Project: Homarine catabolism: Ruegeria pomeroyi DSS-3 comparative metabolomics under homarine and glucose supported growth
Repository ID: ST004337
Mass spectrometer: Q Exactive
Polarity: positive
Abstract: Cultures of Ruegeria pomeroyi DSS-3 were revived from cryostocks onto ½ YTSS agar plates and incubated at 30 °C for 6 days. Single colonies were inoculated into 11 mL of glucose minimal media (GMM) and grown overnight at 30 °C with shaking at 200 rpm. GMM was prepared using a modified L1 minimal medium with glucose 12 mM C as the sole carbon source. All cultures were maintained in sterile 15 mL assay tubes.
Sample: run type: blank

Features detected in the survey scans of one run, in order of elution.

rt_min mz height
2.23 226.108 2.3e4
2.23 227.348 2.3e4
2.23 257.150 2.3e4
2.23 163.117 2.1e4
2.23 238.129 2.1e4
2.23 244.118 2.1e4
2.23 191.084 2.1e4
2.23 147.055 1.9e4
2.23 184.097 1.9e4
2.23 371.327 1.8e4
2.23 423.183 1.7e4
2.24 359.243 6.2e4
2.24 88.040 5.8e4
2.24 186.113 5.2e4
2.24 253.128 4.9e4
2.24 150.076 3.8e4
2.24 417.248 3.7e4
2.24 205.107 3.2e4
2.24 160.097 2.6e4
2.24 128.071 2.5e4
2.24 124.112 2.4e4
2.26 139.018 5.5e4
2.26 82.066 2.9e4
2.26 245.150 1.4e4
2.27 142.086 3.1e4
2.27 218.937 2.0e4
2.27 227.345 1.9e4
2.27 340.348 1.9e4
2.27 440.322 1.8e4
2.27 202.217 1.7e4
2.27 275.104 1.6e4
2.27 496.275 1.6e4
2.27 142.117 1.5e4
2.27 79.042 1.5e4
2.27 144.138 1.4e4
2.29 315.301 4.6e4
2.29 182.190 1.5e4
2.30 166.050 2.1e4
2.30 330.264 2.0e4
2.30 155.034 1.8e4
2.32 225.207 1.1e5
2.32 139.050 3.5e4
2.32 144.928 3.0e4
2.32 176.139 2.7e4
2.32 445.165 2.6e4
2.32 164.067 2.2e4
2.32 247.166 1.7e4
2.32 180.045 1.7e4
2.32 454.337 1.5e4
2.34 89.108 1.9e4
2.34 231.251 1.5e4
2.34 538.164 1.4e4
2.35 193.095 4.3e4
2.35 186.149 1.9e4
2.35 123.041 1.4e4
2.35 322.910 1.4e4
2.37 438.379 1.8e4
2.37 279.045 1.8e4
2.37 60.067 1.5e4
2.37 88.022 1.4e4
2.38 81.045 1.2e5
2.38 108.069 1.4e4
2.38 147.984 1.3e4
2.40 352.259 1.8e4
2.40 408.368 1.4e4
2.42 69.045 3.3e4
2.42 278.903 2.9e4
2.42 498.363 1.4e4
2.43 97.992 2.2e4
2.43 162.009 2.1e4
2.43 214.144 1.4e4
2.45 127.073 6.7e4
2.45 123.117 1.5e4
2.45 169.122 1.4e4
2.46 97.085 1.7e4
2.46 213.123 1.3e4
2.51 175.148 1.5e4
2.53 96.045 1.3e5
2.53 154.098 1.3e5
2.53 126.066 1.1e5
2.53 89.072 1.1e5
2.53 149.082 9.3e4
2.53 164.093 8.4e4
2.53 175.097 8.1e4
2.53 84.056 7.9e4
2.53 193.108 7.7e4
2.53 87.092 7.7e4
2.53 169.109 7.5e4
2.53 111.092 7.3e4
2.53 152.082 7.3e4
2.53 128.082 6.5e4
2.53 202.108 6.5e4
2.53 156.077 6.4e4
2.53 117.066 6.3e4
2.53 115.087 6.1e4
2.53 150.103 5.8e4
2.53 209.102 5.4e4
2.53 100.051 5.3e4
2.53 126.103 5.2e4
2.53 145.097 5.1e4
